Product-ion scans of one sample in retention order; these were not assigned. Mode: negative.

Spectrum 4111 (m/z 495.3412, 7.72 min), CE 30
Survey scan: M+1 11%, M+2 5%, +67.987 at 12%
mass                 RelativeIntensity %
=========================================
96.9600              5.93
98.9558              6.13
98.9639              1.07
495.3379             100.00

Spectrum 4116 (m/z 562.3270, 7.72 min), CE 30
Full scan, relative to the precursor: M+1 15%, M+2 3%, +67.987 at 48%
mass                 RelativeIntensity %
=========================================
96.9600              3.15
493.3361             3.27
494.3394             100.00

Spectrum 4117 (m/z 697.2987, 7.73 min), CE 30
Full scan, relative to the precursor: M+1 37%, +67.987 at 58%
mass                 RelativeIntensity %
=========================================
493.3360             100.00
561.3237             6.78

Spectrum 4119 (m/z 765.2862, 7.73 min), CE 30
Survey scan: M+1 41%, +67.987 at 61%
mass                 RelativeIntensity %
=========================================
493.3360             100.00
561.3242             22.89

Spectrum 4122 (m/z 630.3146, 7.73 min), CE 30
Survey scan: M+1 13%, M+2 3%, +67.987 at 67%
mass                 RelativeIntensity %
=========================================
493.3356             8.59
494.3392             100.00
562.3266             6.60

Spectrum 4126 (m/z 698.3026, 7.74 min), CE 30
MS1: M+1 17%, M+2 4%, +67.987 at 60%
mass                 RelativeIntensity %
=========================================
493.3363             12.35
494.3392             100.00
562.3278             7.08

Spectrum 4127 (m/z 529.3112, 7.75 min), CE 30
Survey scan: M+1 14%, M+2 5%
mass                 RelativeIntensity %
=========================================
79.9572              1.41
81.9529              1.35
311.2751             1.21
311.2958             29.17
312.2991             10.04
313.3023             13.56
529.3072             100.00

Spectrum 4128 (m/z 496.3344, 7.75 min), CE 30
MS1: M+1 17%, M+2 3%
mass                 RelativeIntensity %
=========================================
85.0803              1.10
96.9596              3.51
98.9558              8.10
98.9638              1.68
147.0002             0.84
171.0768             0.92
189.8294             0.95
284.0333             0.98
496.3379             100.00

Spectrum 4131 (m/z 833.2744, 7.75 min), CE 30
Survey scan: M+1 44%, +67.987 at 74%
mass                 RelativeIntensity %
=========================================
493.2941             4.03
493.3359             100.00
561.3234             27.86

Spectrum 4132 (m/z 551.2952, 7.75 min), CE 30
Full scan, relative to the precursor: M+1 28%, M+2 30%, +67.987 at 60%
mass                 RelativeIntensity %
=========================================
96.9598              3.24
493.3362             100.00
551.2938             18.70

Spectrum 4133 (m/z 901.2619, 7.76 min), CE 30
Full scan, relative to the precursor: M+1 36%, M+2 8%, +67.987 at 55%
mass                 RelativeIntensity %
=========================================
83.9553              4.79
112.9854             11.38
180.8760             4.66
183.0010             4.48
234.1938             4.51
266.8202             4.38
274.1718             5.69
281.1652             5.69
406.6542             5.86
475.2975             4.79
493.3361             100.00
561.3240             63.67
739.7706             4.79

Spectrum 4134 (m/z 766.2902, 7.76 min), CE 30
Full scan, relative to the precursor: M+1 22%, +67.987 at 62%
mass                 RelativeIntensity %
=========================================
435.5174             3.66
493.3357             17.77
494.2968             3.32
494.3394             100.00
562.3278             15.50

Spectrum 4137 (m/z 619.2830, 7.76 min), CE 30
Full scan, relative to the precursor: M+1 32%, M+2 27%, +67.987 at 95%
mass                 RelativeIntensity %
=========================================
117.9013             3.59
136.1528             3.04
181.8355             3.46
241.2304             3.52
361.6875             3.57
405.7499             3.74
405.7844             3.14
422.3337             3.74
493.3362             100.00
509.7241             3.60
551.2952             50.59
611.4737             3.96

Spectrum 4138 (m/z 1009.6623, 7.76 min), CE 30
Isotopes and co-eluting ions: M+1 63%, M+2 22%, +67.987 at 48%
mass                 RelativeIntensity %
=========================================
102.9971             6.23
133.9391             5.80
194.1181             5.92
208.2509             6.09
242.8045             6.44
249.1787             5.96
252.1771             7.03
286.7068             5.95
287.0772             6.06
308.7628             6.02
406.1414             7.86
493.3365             100.00
613.2406             6.96
1009.6617            40.38

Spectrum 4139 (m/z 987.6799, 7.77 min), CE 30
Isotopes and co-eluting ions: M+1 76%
mass                 RelativeIntensity %
=========================================
96.9597              3.06
148.8165             4.39
148.8223             3.60
148.8277             5.30
148.8349             11.13
148.8409             4.19
148.8467             3.16
148.8526             3.15
493.3363             100.00

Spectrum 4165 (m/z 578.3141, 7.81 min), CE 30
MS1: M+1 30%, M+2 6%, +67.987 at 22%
mass                 RelativeIntensity %
=========================================
77.0195              3.79
94.9562              3.29
111.9427             3.66
150.0998             4.02
156.8579             3.74
203.9349             3.74
273.1432             4.12
309.7120             3.93
414.6912             3.63
493.3359             100.00
493.3742             7.73
494.3403             15.04
578.3146             20.85

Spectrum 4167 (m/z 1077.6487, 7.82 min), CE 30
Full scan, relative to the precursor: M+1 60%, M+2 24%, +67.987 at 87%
mass                 RelativeIntensity %
=========================================
148.8119             26.07
148.8177             25.42
148.8235             30.20
148.8292             52.88
148.8366             51.46
148.8421             32.91
148.8479             21.64
148.8537             20.23
148.8595             18.84
309.0816             18.52
407.6865             17.10
493.3356             100.00
554.5262             17.66
1009.6616            35.77

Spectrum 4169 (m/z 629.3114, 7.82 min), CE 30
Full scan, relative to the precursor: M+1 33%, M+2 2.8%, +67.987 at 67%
mass                 RelativeIntensity %
=========================================
493.3361             100.00
561.3237             5.89

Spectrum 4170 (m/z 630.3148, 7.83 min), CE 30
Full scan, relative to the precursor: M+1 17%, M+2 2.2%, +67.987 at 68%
mass                 RelativeIntensity %
=========================================
493.3361             7.98
494.3390             100.00
562.3249             4.71

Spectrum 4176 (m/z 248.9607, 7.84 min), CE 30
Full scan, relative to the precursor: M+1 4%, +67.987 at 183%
mass                 RelativeIntensity %
=========================================
76.8786              3.48
77.1326              3.72
83.5334              4.19
85.4169              4.24
92.2226              3.98
109.4958             3.99
112.9855             100.00
116.3473             3.42
136.4989             3.20
172.7802             4.15
173.4814             7.08
173.4906             32.84
185.6104             4.30

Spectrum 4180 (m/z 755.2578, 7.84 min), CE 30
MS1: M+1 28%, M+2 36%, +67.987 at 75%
mass                 RelativeIntensity %
=========================================
238.8919             17.61
245.1939             6.54
279.2331             11.11
281.9996             6.04
354.7063             7.39
483.9987             5.62
493.3358             100.00
551.2951             60.16
561.3207             7.72
676.3914             6.96

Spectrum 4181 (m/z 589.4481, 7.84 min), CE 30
mass                 RelativeIntensity %
=========================================
112.9855             100.00
180.9729             25.02
211.1340             12.17
248.9604             28.20
277.2169             12.81
279.2331             22.02
291.1967             14.49
293.2121             16.97
295.2275             28.39
309.2079             28.05
311.2229             27.93
436.0052             8.92
493.3365             21.09
589.4470             26.73

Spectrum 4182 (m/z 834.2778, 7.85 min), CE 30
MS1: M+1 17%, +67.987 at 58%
mass                 RelativeIntensity %
=========================================
112.9857             8.22
147.1140             5.89
267.7365             6.15
296.2316             6.92
405.9394             6.77
493.3359             17.82
494.3390             100.00
562.1678             6.14
562.3278             27.27
689.0207             6.82

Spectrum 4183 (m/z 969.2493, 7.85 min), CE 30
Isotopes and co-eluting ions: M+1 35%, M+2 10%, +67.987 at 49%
mass                 RelativeIntensity %
=========================================
112.9851             15.03
148.8120             18.77
148.8210             28.76
148.8297             48.36
148.8390             36.50
148.8480             20.20
148.8566             10.49
148.8651             11.18
200.9714             10.65
240.8591             10.22
268.1610             10.50
493.3352             100.00
561.3254             83.84
902.8546             11.66

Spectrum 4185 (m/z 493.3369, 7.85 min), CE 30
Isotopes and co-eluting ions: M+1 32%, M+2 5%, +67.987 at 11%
mass                 RelativeIntensity %
=========================================
96.9600              11.42
493.3364             100.00

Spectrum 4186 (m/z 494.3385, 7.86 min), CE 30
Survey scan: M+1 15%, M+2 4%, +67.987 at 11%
mass                 RelativeIntensity %
=========================================
96.9600              10.93
494.3391             100.00

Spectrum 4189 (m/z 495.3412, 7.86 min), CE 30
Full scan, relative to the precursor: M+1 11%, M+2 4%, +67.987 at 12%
mass                 RelativeIntensity %
=========================================
96.9600              6.89
98.9558              6.30
173.4881             3.54
495.3376             100.00

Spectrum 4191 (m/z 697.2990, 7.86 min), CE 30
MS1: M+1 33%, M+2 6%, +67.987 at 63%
mass                 RelativeIntensity %
=========================================
493.3360             100.00
561.3234             6.76

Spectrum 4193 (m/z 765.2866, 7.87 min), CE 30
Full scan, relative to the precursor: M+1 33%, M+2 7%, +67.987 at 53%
mass                 RelativeIntensity %
=========================================
493.3360             100.00
561.3229             19.30

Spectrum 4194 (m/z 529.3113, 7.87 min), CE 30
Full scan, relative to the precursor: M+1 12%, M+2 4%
mass                 RelativeIntensity %
=========================================
79.9571              1.30
80.9647              1.09
81.9529              1.40
94.0367              0.91
129.8783             1.01
161.8515             1.06
311.2956             29.03
312.2992             11.05
313.3022             11.41
364.8348             1.00
529.3074             100.00

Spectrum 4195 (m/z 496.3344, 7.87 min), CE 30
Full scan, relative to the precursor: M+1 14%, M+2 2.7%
mass                 RelativeIntensity %
=========================================
87.1189              1.37
96.9599              3.81
98.9558              9.73
117.1001             1.37
154.9965             1.36
246.8407             1.39
403.0066             1.76
406.9641             1.42
496.3378             100.00

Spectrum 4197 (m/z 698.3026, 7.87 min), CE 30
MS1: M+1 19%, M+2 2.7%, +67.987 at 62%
mass                 RelativeIntensity %
=========================================
493.3356             11.89
494.3389             100.00
562.3250             4.94

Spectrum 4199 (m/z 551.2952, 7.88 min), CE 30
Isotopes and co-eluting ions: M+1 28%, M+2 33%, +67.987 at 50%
mass                 RelativeIntensity %
=========================================
148.8188             5.73
148.8304             12.32
148.8545             4.53
493.3360             100.00
551.2947             18.43

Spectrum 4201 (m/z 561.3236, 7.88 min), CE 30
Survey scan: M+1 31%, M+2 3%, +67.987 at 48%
mass                 RelativeIntensity %
=========================================
96.9601              3.40
493.3360             100.00

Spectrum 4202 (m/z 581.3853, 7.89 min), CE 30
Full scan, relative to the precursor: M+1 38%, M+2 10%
mass                 RelativeIntensity %
=========================================
104.9535             4.36
284.0692             52.69
313.1083             100.00
581.3850             33.40

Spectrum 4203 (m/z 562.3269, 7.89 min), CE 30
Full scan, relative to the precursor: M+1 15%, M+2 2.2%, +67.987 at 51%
mass                 RelativeIntensity %
=========================================
493.3349             4.42
494.3389             100.00

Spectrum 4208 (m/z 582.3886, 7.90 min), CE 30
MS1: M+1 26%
mass                 RelativeIntensity %
=========================================
113.8507             8.42
114.8675             6.98
115.0577             7.95
159.9913             7.54
189.2215             6.92
246.9530             8.62
284.0691             53.27
285.0726             34.86
313.1086             100.00
314.1118             96.39
384.4619             8.37
424.7115             8.58
484.3524             8.40
582.3929             53.96

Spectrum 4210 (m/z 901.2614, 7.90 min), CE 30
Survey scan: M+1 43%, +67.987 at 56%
mass                 RelativeIntensity %
=========================================
112.9854             14.10
133.1215             4.65
171.9312             4.60
230.8114             5.85
363.1873             5.72
399.1290             4.99
405.8646             5.40
420.0466             5.87
493.3358             100.00
561.3227             54.74
699.4822             5.48

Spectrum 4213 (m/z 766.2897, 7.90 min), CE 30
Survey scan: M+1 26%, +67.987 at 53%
mass                 RelativeIntensity %
=========================================
273.9055             4.04
392.9554             3.77
398.7178             4.29
468.3662             4.23
493.3391             14.98
494.3383             100.00
562.3267             22.72
617.2437             4.32
758.5642             4.80

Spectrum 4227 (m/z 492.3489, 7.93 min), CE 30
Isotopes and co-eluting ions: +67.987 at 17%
mass                 RelativeIntensity %
=========================================
84.9987              10.47
96.9601              11.76
111.9062             10.82
140.0119             34.38
196.0382             83.15
295.3010             31.08
346.3460             10.69
407.0179             13.21
431.2926             21.88
492.3496             100.00

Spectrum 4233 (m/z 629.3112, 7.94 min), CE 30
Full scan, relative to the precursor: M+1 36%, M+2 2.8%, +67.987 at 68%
mass                 RelativeIntensity %
=========================================
493.3361             100.00
561.3235             4.91

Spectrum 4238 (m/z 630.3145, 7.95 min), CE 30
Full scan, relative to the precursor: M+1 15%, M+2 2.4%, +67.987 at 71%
mass                 RelativeIntensity %
=========================================
493.3366             7.51
494.3390             100.00
562.3268             5.48

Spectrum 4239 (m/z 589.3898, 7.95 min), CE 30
mass                 RelativeIntensity %
=========================================
112.9856             34.77
130.0331             8.32
146.0823             14.76
180.9732             7.73
217.1196             12.13
248.9609             11.70
277.1230             100.00
279.2336             7.71
283.2647             19.81
291.1968             4.97
293.2128             5.20
295.2282             6.76
309.2076             5.69
342.2843             5.27

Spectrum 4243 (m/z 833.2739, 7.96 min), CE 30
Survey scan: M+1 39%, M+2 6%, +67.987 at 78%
mass                 RelativeIntensity %
=========================================
112.9853             4.85
493.3359             100.00
561.3234             29.17
723.9359             3.03

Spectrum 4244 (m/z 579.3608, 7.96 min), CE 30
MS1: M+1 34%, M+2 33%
mass                 RelativeIntensity %
=========================================
94.0013              7.26
102.9569             37.23
112.9854             10.38
149.1814             9.95
184.9471             7.07
238.9321             23.33
277.1229             100.00
363.3267             18.95
494.3393             66.99
568.0200             8.85

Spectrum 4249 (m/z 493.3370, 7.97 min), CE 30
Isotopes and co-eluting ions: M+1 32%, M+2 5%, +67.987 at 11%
mass                 RelativeIntensity %
=========================================
96.9600              11.68
493.3363             100.00

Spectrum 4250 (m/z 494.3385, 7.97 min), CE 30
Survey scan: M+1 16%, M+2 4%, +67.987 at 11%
mass                 RelativeIntensity %
=========================================
96.9600              11.15
494.3392             100.00

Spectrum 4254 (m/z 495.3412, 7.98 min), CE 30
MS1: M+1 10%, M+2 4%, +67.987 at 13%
mass                 RelativeIntensity %
=========================================
96.9600              6.62
98.9558              6.19
98.9639              1.09
495.3377             100.00

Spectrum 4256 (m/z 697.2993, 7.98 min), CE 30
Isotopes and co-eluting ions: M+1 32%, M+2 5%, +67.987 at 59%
mass                 RelativeIntensity %
=========================================
493.3360             100.00
561.3236             5.92

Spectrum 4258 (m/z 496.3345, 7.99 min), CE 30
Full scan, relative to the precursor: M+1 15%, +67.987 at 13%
mass                 RelativeIntensity %
=========================================
96.9597              2.16
98.9559              8.11
207.1518             1.82
301.8792             1.71
496.3375             100.00

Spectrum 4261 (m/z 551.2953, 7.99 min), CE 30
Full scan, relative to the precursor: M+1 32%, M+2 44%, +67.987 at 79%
mass                 RelativeIntensity %
=========================================
96.9599              3.36
493.3359             100.00
551.2926             14.73

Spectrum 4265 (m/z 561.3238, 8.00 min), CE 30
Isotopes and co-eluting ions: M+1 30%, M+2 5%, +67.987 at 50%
mass                 RelativeIntensity %
=========================================
96.9600              3.16
493.3361             100.00

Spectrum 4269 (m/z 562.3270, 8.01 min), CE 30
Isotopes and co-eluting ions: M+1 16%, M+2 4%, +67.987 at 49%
mass                 RelativeIntensity %
=========================================
96.9600              3.23
493.3367             3.66
494.3391             100.00

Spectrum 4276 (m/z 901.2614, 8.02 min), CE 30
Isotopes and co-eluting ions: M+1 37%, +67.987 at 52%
mass                 RelativeIntensity %
=========================================
112.9854             11.63
127.8424             4.88
131.0744             4.83
142.1304             4.93
217.0975             5.63
237.7597             6.83
389.0047             5.09
391.8987             5.53
409.8602             9.57
492.8510             5.48
493.3365             100.00
561.3240             57.52
692.7765             6.16

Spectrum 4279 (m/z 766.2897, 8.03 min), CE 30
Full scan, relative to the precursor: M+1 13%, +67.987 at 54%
mass                 RelativeIntensity %
=========================================
148.8069             7.21
148.8150             8.35
148.8237             10.41
148.8323             23.79
148.8411             11.49
148.8491             8.80
148.8573             5.73
148.9448             4.62
326.3998             4.71
493.3358             22.28
494.3387             100.00
562.2820             5.28
562.3251             22.91
647.1525             4.78

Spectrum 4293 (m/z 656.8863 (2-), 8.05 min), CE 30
mass                 RelativeIntensity %
=========================================
77.7862              6.80
112.9856             62.35
173.4906             45.75
180.9733             32.03
227.6147             8.18
248.9609             100.00
274.8157             6.62
316.9481             22.35
410.2966             8.62
437.2542             6.94
442.2835             6.70
669.1817             7.06
726.8715             6.62
812.3250             6.83

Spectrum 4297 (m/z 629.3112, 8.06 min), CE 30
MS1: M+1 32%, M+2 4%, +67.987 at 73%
mass                 RelativeIntensity %
=========================================
493.3359             100.00
561.3236             5.73

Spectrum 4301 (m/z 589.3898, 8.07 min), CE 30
mass                 RelativeIntensity %
=========================================
112.9855             63.53
146.0820             11.82
180.9730             14.67
217.1200             12.23
248.9603             23.01
277.1228             100.00
277.2170             8.07
279.2333             10.41
283.2643             16.36
291.1967             8.58
293.2123             11.32
295.2276             19.14
309.2078             6.91
493.3363             8.30

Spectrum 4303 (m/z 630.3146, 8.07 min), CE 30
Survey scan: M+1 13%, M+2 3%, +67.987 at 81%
mass                 RelativeIntensity %
=========================================
493.3352             10.35
494.3390             100.00
562.3270             6.71

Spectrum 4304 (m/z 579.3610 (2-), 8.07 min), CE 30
mass                 RelativeIntensity %
=========================================
100.1769             8.42
102.9567             39.94
112.9855             12.57
170.9445             14.43
173.4828             23.24
173.4926             22.73
238.9314             52.78
248.9617             9.69
277.1229             100.00
306.9201             14.98
383.6165             7.93
406.7613             7.76
494.3393             60.16
766.4785             8.09

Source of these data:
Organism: Helicoverpa armigera
Instrument: Thermo Fusion Tribrid Orbitrap
Study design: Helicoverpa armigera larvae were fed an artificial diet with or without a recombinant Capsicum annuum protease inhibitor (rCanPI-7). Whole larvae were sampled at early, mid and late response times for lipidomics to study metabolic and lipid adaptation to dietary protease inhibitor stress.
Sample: time: mid response (12-24 h); material: whole larvae; medium: artificial diet; treatment: artificial diet with rCanPI-7 protease inhibitor; method: negative mode
Title: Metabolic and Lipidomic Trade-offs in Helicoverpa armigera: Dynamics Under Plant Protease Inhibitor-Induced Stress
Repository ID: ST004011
